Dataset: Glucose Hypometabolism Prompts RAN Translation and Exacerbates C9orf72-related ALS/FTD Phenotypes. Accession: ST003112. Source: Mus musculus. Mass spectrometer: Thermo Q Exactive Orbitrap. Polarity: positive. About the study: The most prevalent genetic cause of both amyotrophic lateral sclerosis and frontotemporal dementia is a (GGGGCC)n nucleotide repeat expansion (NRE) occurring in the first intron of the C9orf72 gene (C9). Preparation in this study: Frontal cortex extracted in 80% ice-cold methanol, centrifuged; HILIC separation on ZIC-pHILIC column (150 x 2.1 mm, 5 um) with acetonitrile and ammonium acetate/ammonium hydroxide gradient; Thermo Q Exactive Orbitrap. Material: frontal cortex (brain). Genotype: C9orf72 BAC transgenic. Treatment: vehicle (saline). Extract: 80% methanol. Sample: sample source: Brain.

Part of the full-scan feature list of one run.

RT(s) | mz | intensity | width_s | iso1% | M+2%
810 | 224.185 | 3.0e4 | 327 | - | -
810 | 126.074 | 2.4e4 | 38 | - | -
812 | 744.080 | 5.8e4 | 14 | - | -
812 | 993.904 | 3.9e4 | 9 | - | -
812 | 315.058 | 3.8e4 | 9 | - | -
812 | 392.286 | 3.4e4 | 343 | - | -
814 | 299.084 | 4.5e5 | 10 | 10 | -
814 | 488.189 | 2.1e5 | 13 | 16 | -
814 | 260.076 | 1.0e5 | 13 | - | -
814 | 710.649 | 5.2e4 | 8 | - | -
814 | 214.070 | 5.0e4 | 14 | - | -
814 | 270.147 | 3.8e4 | 88 | - | -
814 | 419.042 | 3.2e4 | 9 | - | -
814 | 121.076 | 2.4e4 | 200 | - | -
815 | 278.099 | 1.0e5 | 14 | - | -
815 | 320.108 | 5.4e4 | 13 | - | -
815 | 321.066 | 4.0e4 | 12 | - | -
815 | 149.117 | 2.6e4 | 58 | - | -
815 | 259.092 | 2.4e4 | 10 | - | -
816 | 212.149 | 8.0e4 | 79 | - | -
816 | 288.047 | 3.6e4 | 13 | - | -
817 | 508.002 | 1.2e5 | 22 | - | -
817 | 163.125 | 4.0e4 | 28 | - | -
817 | 210.169 | 2.8e4 | 132 | - | -
817 | 223.058 | 2.6e4 | 235 | - | -
819 | 230.124 | 5.7e4 | 32 | - | -
819 | 305.000 | 3.3e4 | 23 | - | -
820 | 290.097 | 4.2e4 | 17 | - | -
820 | 235.912 | 2.8e4 | 159 | - | -
821 | 621.317 | 7.1e4 | 10 | - | -
821 | 285.068 | 2.7e4 | 9 | - | -
823 | 263.087 | 4.4e5 | 10 | 9 | -
824 | 375.113 | 9.7e4 | 12 | - | -
825 | 163.139 | 3.4e4 | 104 | - | -
826 | 176.037 | 6.9e4 | 13 | - | -
826 | 710.506 | 4.2e4 | 9 | - | -
828 | 635.139 | 2.3e5 | 14 | 28 | 10
828 | 710.077 | 1.7e5 | 50 | - | -
828 | 120.102 | 1.6e5 | 235 | - | -
828 | 828.087 | 1.2e5 | 24 | 50 | -
828 | 828.422 | 7.4e4 | 12 | - | -
828 | 212.084 | 7.4e4 | 88 | - | -
828 | 827.921 | 6.7e4 | 25 | 145 | -
828 | 315.158 | 5.0e4 | 23 | - | -
828 | 213.094 | 4.7e4 | 98 | - | -
828 | 215.094 | 3.5e4 | 90 | - | -
828 | 174.112 | 3.1e4 | 316 | - | -
828 | 235.117 | 3.0e4 | 54 | - | -
828 | 657.121 | 2.8e4 | 14 | - | -
828 | 993.302 | 2.5e4 | 8 | - | -
828 | 209.138 | 2.4e4 | 75 | - | -
829 | 274.014 | 7.6e4 | 14 | - | -
829 | 306.092 | 5.6e4 | 13 | - | -
829 | 188.139 | 4.9e4 | 16 | - | -
829 | 340.080 | 4.4e4 | 10 | - | -
829 | 746.096 | 3.6e4 | 13 | - | -
829 | 257.099 | 3.2e4 | 59 | - | -
829 | 318.129 | 2.7e4 | 76 | - | -
830 | 249.071 | 2.0e5 | 12 | - | -
832 | 195.122 | 2.1e5 | 82 | - | -
832 | 655.168 | 8.7e4 | 12 | - | -
833 | 192.050 | 3.7e4 | 10 | - | -
833 | 110.071 | 2.4e4 | 49 | - | -
834 | 347.228 | 3.7e4 | 18 | - | -
834 | 164.930 | 3.5e4 | 25 | - | -
836 | 556.136 | 2.9e4 | 21 | - | -
836 | 656.171 | 2.4e4 | 12 | - | -
837 | 509.153 | 4.2e4 | 16 | - | -
838 | 262.906 | 2.4e4 | 46 | - | -
841 | 304.024 | 3.7e4 | 13 | - | -
841 | 220.925 | 3.4e4 | 25 | - | -
842 | 142.948 | 1.1e5 | 54 | - | -
842 | 203.150 | 9.5e4 | 21 | - | -
842 | 183.974 | 5.4e4 | 23 | - | -
842 | 334.034 | 3.2e4 | 13 | - | -
845 | 115.086 | 4.3e5 | 18 | 7 | -
845 | 145.108 | 3.8e4 | 29 | - | -
845 | 136.087 | 2.9e4 | 91 | - | -
846 | 163.126 | 3.9e4 | 53 | - | -
846 | 234.169 | 2.4e4 | 53 | - | -
846 | 167.048 | 2.4e4 | 92 | - | -
847 | 70.065 | 3.6e4 | 24 | - | -
849 | 590.088 | 9.4e4 | 14 | - | -
849 | 428.035 | 6.8e4 | 33 | - | -
849 | 152.081 | 3.7e4 | 318 | - | -
849 | 181.097 | 3.0e4 | 324 | - | -
849 | 143.118 | 2.6e4 | 257 | - | -
849 | 118.122 | 2.4e4 | 48 | - | -
850 | 336.139 | 2.6e5 | 13 | - | -
850 | 247.178 | 4.9e4 | 14 | - | -
850 | 259.092 | 4.2e4 | 14 | - | -
850 | 542.127 | 4.2e4 | 10 | - | -
850 | 235.080 | 3.1e4 | 38 | - | -
850 | 154.061 | 2.6e4 | 53 | - | -
850 | 208.133 | 2.5e4 | 122 | - | -
851 | 452.150 | 6.8e4 | 14 | - | -
851 | 329.004 | 5.5e4 | 315 | - | -
851 | 225.195 | 2.4e4 | 46 | - | -
852 | 437.186 | 1.2e5 | 10 | 19 | -
852 | 124.075 | 6.6e4 | 356 | - | -
854 | 322.123 | 2.5e5 | 11 | 12 | -
854 | 609.187 | 2.1e5 | 9 | 32 | 10
854 | 363.150 | 2.1e5 | 14 | 15 | -
854 | 475.202 | 2.0e5 | 11 | 21 | -
854 | 70.129 | 1.7e5 | 10 | - | -
854 | 451.166 | 8.9e4 | 16 | - | -
854 | 70.127 | 6.9e4 | 9 | - | -
854 | 88.039 | 4.1e4 | 12 | - | -
854 | 653.151 | 3.8e4 | 10 | - | -
854 | 465.218 | 3.6e4 | 11 | - | -
854 | 256.165 | 3.6e4 | 14 | - | -
854 | 70.240 | 3.6e4 | 9 | - | -
854 | 248.186 | 3.6e4 | 14 | - | -
854 | 389.076 | 3.2e4 | 9 | - | -
854 | 246.167 | 3.2e4 | 15 | - | -
854 | 253.179 | 2.9e4 | 172 | - | -
854 | 581.192 | 2.9e4 | 7 | - | -
854 | 337.142 | 2.9e4 | 11 | - | -
854 | 231.133 | 2.7e4 | 75 | - | -
854 | 323.090 | 2.6e4 | 35 | - | -
854 | 422.176 | 2.5e4 | 7 | - | -
854 | 159.076 | 2.4e4 | 326 | - | -
855 | 538.166 | 3.8e5 | 18 | 21 | -
855 | 287.086 | 3.7e5 | 11 | 12 | -
855 | 626.213 | 1.5e5 | 9 | 28 | -
855 | 158.044 | 1.2e5 | 12 | - | -
855 | 647.143 | 1.1e5 | 11 | 29 | -
855 | 366.150 | 9.1e4 | 12 | - | -
855 | 123.594 | 8.4e4 | 14 | - | -
855 | 269.076 | 8.1e4 | 11 | - | -
855 | 612.180 | 7.7e4 | 12 | 35 | -
855 | 241.081 | 7.5e4 | 11 | - | -
855 | 516.184 | 7.1e4 | 12 | - | -
855 | 241.154 | 6.9e4 | 174 | - | -
855 | 378.186 | 6.9e4 | 18 | - | -
855 | 250.050 | 5.9e4 | 25 | - | -
855 | 212.105 | 5.6e4 | 11 | - | -
855 | 212.084 | 5.4e4 | 44 | - | -
855 | 350.155 | 4.4e4 | 16 | - | -
855 | 76.273 | 4.4e4 | 11 | - | -
855 | 136.039 | 3.6e4 | 18 | - | -
855 | 378.150 | 3.5e4 | 12 | - | -
855 | 714.810 | 3.5e4 | 18 | - | -
855 | 154.049 | 3.4e4 | 57 | - | -
855 | 195.076 | 2.9e4 | 11 | - | -
855 | 193.133 | 2.7e4 | 43 | - | -
855 | 234.133 | 2.7e4 | 105 | - | -
855 | 194.153 | 2.6e4 | 285 | - | -
855 | 200.164 | 2.5e4 | 145 | - | -
855 | 436.191 | 2.4e4 | 9 | - | -
856 | 391.283 | 1.2e5 | 369 | - | -
856 | 349.061 | 1.2e5 | 16 | - | -
856 | 199.180 | 9.0e4 | 276 | - | -
856 | 659.107 | 6.0e4 | 10 | - | -
856 | 447.038 | 4.7e4 | 15 | - | -
856 | 383.216 | 4.4e4 | 25 | - | -
856 | 137.107 | 2.9e4 | 324 | - | -
856 | 993.504 | 2.6e4 | 18 | - | -
857 | 140.107 | 1.3e5 | 374 | - | -
857 | 775.210 | 1.3e5 | 20 | - | -
857 | 667.081 | 1.2e5 | 14 | 23 | -
857 | 161.117 | 4.9e4 | 270 | - | -
859 | 567.176 | 5.2e4 | 9 | - | -
859 | 681.090 | 3.4e4 | 9 | - | -
860 | 320.108 | 4.2e4 | 9 | - | -
860 | 173.128 | 3.4e4 | 121 | - | -
860 | 260.171 | 2.9e4 | 19 | - | -
861 | 377.000 | 2.0e5 | 14 | - | -
861 | 245.076 | 1.0e5 | 16 | - | -
861 | 388.108 | 6.8e4 | 32 | - | -
861 | 776.213 | 3.9e4 | 19 | 50 | -
861 | 714.474 | 3.6e4 | 14 | - | -
862 | 218.149 | 1.0e5 | 18 | - | -
862 | 162.125 | 9.7e4 | 18 | - | -
862 | 183.110 | 7.3e4 | 17 | - | -
862 | 372.215 | 6.9e4 | 18 | - | -
862 | 94.065 | 3.3e4 | 327 | - | -
862 | 285.068 | 3.0e4 | 13 | - | -
864 | 72.081 | 9.4e4 | 25 | - | -
864 | 156.102 | 3.9e4 | 344 | - | -
864 | 779.518 | 3.5e4 | 19 | - | -
864 | 126.074 | 2.4e4 | 198 | - | -
866 | 161.135 | 7.8e4 | 14 | - | -
866 | 139.123 | 2.8e4 | 319 | - | -
866 | 262.091 | 2.5e4 | 14 | - | -
867 | 291.081 | 1.2e5 | 14 | - | -
867 | 779.608 | 4.2e4 | 18 | - | -
867 | 271.053 | 3.4e4 | 12 | - | -
869 | 249.071 | 2.7e5 | 14 | 12 | -
869 | 313.063 | 6.2e4 | 12 | - | -
871 | 308.019 | 1.1e5 | 14 | - | -
873 | 170.117 | 2.5e4 | 199 | - | -
874 | 466.012 | 1.0e5 | 18 | 13 | -
874 | 714.808 | 3.7e4 | 20 | - | -
875 | 714.642 | 6.8e4 | 19 | - | -
875 | 714.558 | 3.7e4 | 40 | - | -
875 | 368.040 | 3.6e4 | 14 | - | -
875 | 628.065 | 3.2e4 | 16 | - | -
875 | 519.178 | 3.1e4 | 47 | - | -
877 | 606.083 | 2.4e5 | 14 | 21 | -
